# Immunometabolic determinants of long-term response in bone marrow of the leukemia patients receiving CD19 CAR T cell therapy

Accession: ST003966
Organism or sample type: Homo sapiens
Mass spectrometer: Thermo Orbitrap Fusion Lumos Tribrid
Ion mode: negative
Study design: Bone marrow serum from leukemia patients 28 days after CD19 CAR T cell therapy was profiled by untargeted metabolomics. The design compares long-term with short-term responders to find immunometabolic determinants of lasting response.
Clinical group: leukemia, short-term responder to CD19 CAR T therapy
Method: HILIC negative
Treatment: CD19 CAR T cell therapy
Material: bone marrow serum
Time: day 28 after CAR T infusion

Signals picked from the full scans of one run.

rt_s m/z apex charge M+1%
238 167.083 1.6e5 - -
238 222.114 1.5e5 - -
238 199.978 9.2e4 - -
239 117.058 4.8e5 - -
239 117.061 2.4e5 - -
240 257.101 7.9e4 - -
241 286.015 4.4e5 - -
241 612.389 1.5e5 - -
241 591.391 1.1e5 - -
241 296.107 8.0e4 - -
242 215.002 2.5e5 - -
242 71.050 1.6e5 - -
242 194.906 1.4e5 - -
242 313.175 7.8e4 - -
243 118.014 9.2e4 - -
243 202.033 8.1e4 - -
243 151.026 7.8e4 - -
244 129.019 8.1e5 - -
244 309.083 1.7e5 - -
244 119.060 1.3e5 - -
244 212.002 1.1e5 - -
245 163.061 5.7e5 - -
245 347.073 3.2e5 - -
245 88.004 1.1e5 - -
246 124.972 8.2e4 - -
246 305.126 8.1e4 - -
247 140.986 1.1e5 - -
248 361.125 1.0e6 1 17
248 227.054 1.6e5 - -
248 366.154 1.5e5 - -
251 239.060 5.3e5 - -
251 363.141 1.7e5 - -
251 160.937 1.6e5 - -
251 82.030 1.1e5 - -
251 122.025 9.4e4 - -
251 113.057 8.3e4 - -
252 181.072 1.1e6 1 8
252 303.083 7.2e5 1 15
252 200.056 2.8e5 - -
252 325.065 2.5e5 - -
252 112.999 1.1e5 - -
252 121.051 9.2e5 - -
252 110.025 4.1e5 - -
252 179.035 3.9e5 - -
252 152.035 1.7e5 - -
252 353.060 1.7e5 - -
252 307.061 1.6e5 - -
252 140.035 1.4e5 - -
252 537.246 1.2e5 - -
252 360.998 1.2e5 - -
252 174.041 1.0e5 - -
253 244.060 1.1e5 - -
253 358.059 8.7e4 - -
254 281.036 6.8e5 1 11
254 155.046 1.3e5 - -
255 291.989 1.5e5 - -
255 412.022 1.1e5 - -
255 246.081 4.7e5 - -
256 134.895 5.1e5 - -
256 111.020 3.6e5 - -
256 211.977 1.8e5 - -
256 287.003 1.5e5 - -
256 94.030 1.0e5 - -
256 102.020 1.2e5 - -
256 448.137 8.6e4 - -
257 357.055 7.0e5 - -
257 305.099 5.4e5 - -
257 379.101 1.8e5 - -
257 243.069 1.2e5 - -
257 328.079 9.6e4 - -
258 99.009 6.5e5 - -
258 112.056 4.7e5 - -
258 247.083 7.9e4 - -
259 84.009 1.2e5 - -
260 281.055 5.2e5 - -
260 308.074 3.2e5 - -
260 283.052 1.7e5 - -
260 217.034 1.4e5 - -
260 280.067 1.1e5 - -
260 292.067 8.2e4 - -
260 257.078 2.1e5 - -
260 359.071 1.2e5 - -
261 160.937 1.6e5 - -
261 178.297 1.3e5 - -
262 305.013 4.3e5 1 10
262 223.047 2.4e5 - -
262 630.366 1.6e5 - -
262 136.035 8.6e5 - -
262 92.025 5.7e5 - -
262 261.025 2.1e5 - -
263 313.119 9.8e4 - -
263 303.991 8.3e4 - -
263 658.396 7.9e4 - -
263 245.029 4.0e5 - -
263 136.892 1.5e5 - -
264 149.028 1.6e5 - -
265 284.089 4.5e5 1 13
266 136.028 2.3e5 - -
267 277.086 6.2e5 1 12
267 358.076 9.0e4 - -
267 234.957 8.3e4 - -
267 158.947 7.7e4 - -
267 211.047 1.2e5 - -
267 340.104 1.1e5 - -
269 93.009 1.6e5 - -
270 158.061 1.5e5 - -
271 160.936 2.7e5 - -
272 217.029 3.5e5 - -
272 314.065 1.3e5 - -
272 127.051 1.2e5 - -
272 111.045 1.2e5 - -
272 368.099 9.2e4 - -
273 253.093 2.9e5 - -
273 248.960 7.9e4 - -
274 205.071 5.9e5 - -
274 87.007 4.6e5 - -
274 290.969 1.2e5 - -
274 196.048 2.5e5 - -
274 193.072 8.6e4 - -
275 171.986 1.3e5 - -
276 265.056 1.0e6 - -
276 87.013 1.7e5 - -
276 403.174 8.1e4 - -
277 315.127 1.1e5 - -
279 197.007 1.3e6 - -
279 73.030 9.4e5 - -
279 266.060 1.1e5 - -
279 212.980 8.8e4 - -
279 596.358 8.3e4 - -
279 380.208 8.3e4 - -
281 257.947 8.0e4 - -
281 87.010 1.2e6 - -
281 198.010 9.4e4 - -
282 474.965 1.2e5 - -
282 583.345 7.9e5 1 23
282 606.342 6.2e5 - -
282 232.029 4.8e5 1 11
282 209.045 4.5e5 1 14
282 169.012 4.0e5 - -
282 89.013 2.3e5 - -
282 263.950 1.1e5 - -
282 146.908 7.9e4 - -
283 610.373 1.2e6 1 33
283 88.012 1.1e6 - -
283 608.358 8.6e5 1 35
283 632.357 1.5e5 - -
283 233.067 9.3e4 - -
283 580.325 8.4e4 - -
283 253.974 7.8e4 - -
284 87.011 9.5e5 - -
284 630.342 3.1e5 1 41
284 128.035 1.5e5 - -
284 225.044 9.7e4 - -
284 87.012 3.5e5 - -
284 607.345 2.2e5 - -
286 761.582 9.6e4 - -
286 149.945 8.5e4 - -
286 284.083 8.2e4 - -
287 114.936 1.6e5 - -
287 264.072 1.1e5 - -
288 585.353 1.8e5 - -
288 280.083 1.1e5 - -
289 165.077 7.4e5 1 8
289 275.023 1.4e5 - -
289 201.113 1.3e5 - -
290 194.046 2.4e5 - -
291 177.023 6.8e5 - -
291 192.067 3.1e5 - -
291 203.129 8.5e4 - -
292 558.330 1.4e5 - -
292 187.061 7.9e4 - -
293 159.056 1.6e5 - -
293 161.036 1.1e5 - -
293 83.025 8.8e4 - -
295 147.947 1.8e5 - -
295 273.007 8.8e4 - -
295 179.038 3.3e5 - -
295 112.989 2.7e5 - -
296 170.997 1.1e5 - -
297 150.056 4.1e5 - -
297 172.958 1.1e5 - -
297 612.262 1.1e5 - -
297 219.077 1.2e5 - -
297 532.300 1.1e5 - -
297 211.061 9.9e4 - -
297 628.363 9.8e4 - -
299 343.122 1.4e5 - -
299 194.989 9.7e4 - -
299 214.145 9.1e4 - -
299 156.991 7.8e4 - -
299 173.082 9.5e4 - -
300 265.075 2.8e5 - -
300 178.296 2.0e5 - -
300 111.031 1.1e5 - -
300 581.323 1.0e5 - -
300 103.957 8.3e4 - -
300 498.290 1.3e6 1 30
300 557.321 3.9e5 - -
300 217.029 2.2e5 - -
300 636.351 2.0e5 - -
300 530.326 1.3e5 - -
300 556.318 9.0e4 - -
300 132.868 8.0e4 - -
300 413.219 7.9e4 - -
300 417.323 7.7e4 - -
301 602.347 1.3e6 1 32
301 508.341 1.1e6 1 31
301 604.362 5.2e5 1 34
301 528.310 3.6e5 1 32
301 464.315 1.3e5 - -
302 554.367 1.0e5 - -
302 198.114 9.1e4 - -
304 538.352 1.3e5 - -
306 598.373 3.6e5 1 30
306 178.298 1.9e5 - -
306 622.373 9.5e4 - -
306 423.069 1.2e5 - -
306 531.306 9.3e4 - -
306 624.389 8.2e4 1 41
307 95.025 1.0e6 1 5
307 164.058 3.1e5 - -
307 110.036 1.1e5 - -
307 185.043 1.0e5 - -
307 125.900 9.2e4 - -
307 117.056 3.9e5 - -
307 154.099 2.3e5 - -
307 380.098 1.1e5 - -
307 287.976 8.6e4 - -
308 341.966 5.6e5 1 18
308 407.169 1.6e5 1 25
309 183.052 1.2e6 - -
309 109.041 1.0e6 - -
309 120.020 2.1e5 - -
309 123.902 2.0e5 - -
309 436.284 9.8e4 - -
309 271.082 7.9e4 - -
309 626.347 1.5e5 1 41
310 109.041 1.3e6 - -
310 291.033 1.9e5 - -
312 184.056 9.4e4 - -
313 506.325 1.3e6 1 27
313 600.332 1.4e5 1 34
313 279.614 1.2e5 - -
313 494.326 1.1e5 1 42
314 568.362 4.5e5 1 27
314 271.999 2.7e5 - -
314 509.289 1.1e5 - -
315 106.041 8.8e5 - -
315 117.056 4.0e5 - -
315 225.186 1.3e5 - -
315 566.347 1.2e5 - -
315 576.332 2.2e5 1 41
315 787.598 2.1e5 1 37
315 537.332 1.7e5 1 28
315 495.273 1.1e5 - -
315 789.612 8.5e4 - -
316 329.191 1.0e5 - -
317 197.076 1.5e5 - -
317 475.209 9.3e4 - -
317 761.582 1.1e6 1 44
317 759.567 1.0e6 1 44
317 687.545 1.4e5 - -
317 685.530 1.1e5 - -
318 540.331 4.8e5 1 28
318 137.036 2.1e5 - -
318 747.567 1.2e5 1 55
318 566.383 9.5e4 - -
318 198.065 1.5e5 - -
318 140.047 1.2e5 - -
318 483.273 8.2e4 - -
319 733.551 4.6e5 1 44
319 466.331 8.0e4 - -
319 147.066 1.2e6 1 7
319 524.279 5.0e5 1 33
319 395.143 2.0e5 - -
319 540.368 1.8e5 1 35
319 731.536 1.3e5 1 55
319 154.062 9.9e4 - -
319 269.151 9.6e4 - -
320 526.316 1.0e6 1 25
320 603.428 3.4e5 1 52
320 260.064 1.4e5 - -
320 134.895 1.1e5 - -
321 159.030 1.3e5 - -
321 310.116 9.8e4 - -
321 465.286 8.5e4 - -
321 115.040 3.2e5 - -
321 226.057 2.2e5 - -
321 498.263 1.6e5 - -
321 213.017 1.3e5 - -
321 601.412 1.3e5 1 42
321 197.155 8.8e4 - -
322 143.035 1.4e5 - -
322 172.958 9.5e4 - -
322 112.983 8.4e4 - -
322 503.298 8.3e4 - -
322 227.092 7.7e4 - -
322 196.048 1.1e6 - -
323 217.042 9.3e5 1 15
323 538.352 5.6e5 1 33
323 464.315 2.9e5 1 28
323 447.333 2.7e5 - -
323 335.116 2.6e5 - -
323 457.245 1.6e5 - -
323 153.042 1.3e5 - -
323 351.111 1.1e5 - -
323 307.104 8.8e4 - -
323 334.119 8.1e4 - -
323 262.986 8.1e4 - -
323 332.021 1.2e6 1 19
323 223.092 5.4e5 - -
323 206.067 4.7e5 - -
323 157.037 3.9e5 - -
323 102.010 1.5e5 - -
323 248.080 1.2e5 - -
323 300.201 9.0e4 - -
324 122.084 4.3e5 - -
324 474.263 2.3e5 1 24
324 327.145 1.0e5 - -
325 206.082 1.1e6 - -
325 207.086 7.2e5 1 9
325 251.077 4.4e5 1 11
325 186.041 1.4e5 - -
325 419.302 1.2e5 - -
325 286.152 8.5e4 - -
325 327.130 3.4e5 - -
325 253.093 1.8e5 - -
325 173.046 1.1e5 - -
325 608.394 1.0e5 - -
325 278.057 9.1e4 - -
326 628.363 3.3e5 1 36
326 209.067 1.7e5 - -
326 630.378 1.7e5 - -
326 552.310 9.1e4 - -
326 441.225 8.0e4 - -
326 236.093 7.0e5 1 19
326 626.347 6.6e5 1 34
326 450.263 2.9e5 1 22
326 303.233 1.2e5 - -
326 171.139 1.2e5 - -
326 116.072 1.1e5 - -
326 281.124 9.4e4 - -
326 187.134 8.6e4 - -
327 528.310 1.2e6 1 32
327 277.054 9.1e5 - -
327 530.325 4.4e5 - -
327 202.108 3.9e5 - -
327 178.296 3.1e5 - -
327 193.070 2.1e5 - -
327 135.012 1.7e5 - -
327 565.363 1.4e5 - -
327 173.072 9.3e4 - -
327 192.067 1.5e5 - -
327 280.622 1.0e5 - -
328 145.051 1.4e5 - -
328 563.348 8.6e4 - -
328 600.332 4.6e5 1 36
328 494.326 4.2e5 - -
328 98.036 3.8e5 - -
329 464.315 7.4e5 - -
329 195.052 6.6e5 1 10
329 172.098 5.3e5 - -
329 566.347 3.9e5 1 31
329 561.380 2.7e5 - -
329 492.310 1.8e5 - -
329 561.331 1.6e5 - -
329 125.036 1.4e5 - -
329 224.069 1.3e5 - -
329 245.103 1.1e5 - -
329 93.009 1.0e5 - -
329 432.954 1.0e5 - -
329 288.003 8.2e4 - -
330 279.233 1.0e6 1 17
330 157.062 9.7e5 1 11
330 129.019 9.2e5 1 7
330 576.331 7.3e5 1 27
330 537.332 6.1e5 1 27
330 462.300 4.6e5 - -
330 495.273 3.9e5 1 35
330 78.959 2.3e5 - -
330 293.088 1.9e5 - -
330 138.590 1.9e5 - -
330 138.586 1.7e5 - -
330 151.061 1.4e5 - -
330 492.346 1.3e5 - -
330 158.082 1.2e5 - -
330 130.087 1.1e5 - -
330 275.077 1.0e5 - -
330 435.251 9.0e4 - -
330 120.077 8.7e4 - -
330 88.040 8.4e4 - -
330 254.221 8.4e4 - -
330 100.004 8.2e4 - -
330 283.103 7.9e5 1 12
330 524.279 7.9e5 - -
330 124.122 5.8e5 - -
330 566.383 5.3e5 1 28
330 119.035 5.0e5 - -
330 178.297 3.0e5 - -
330 161.046 3.0e5 - -
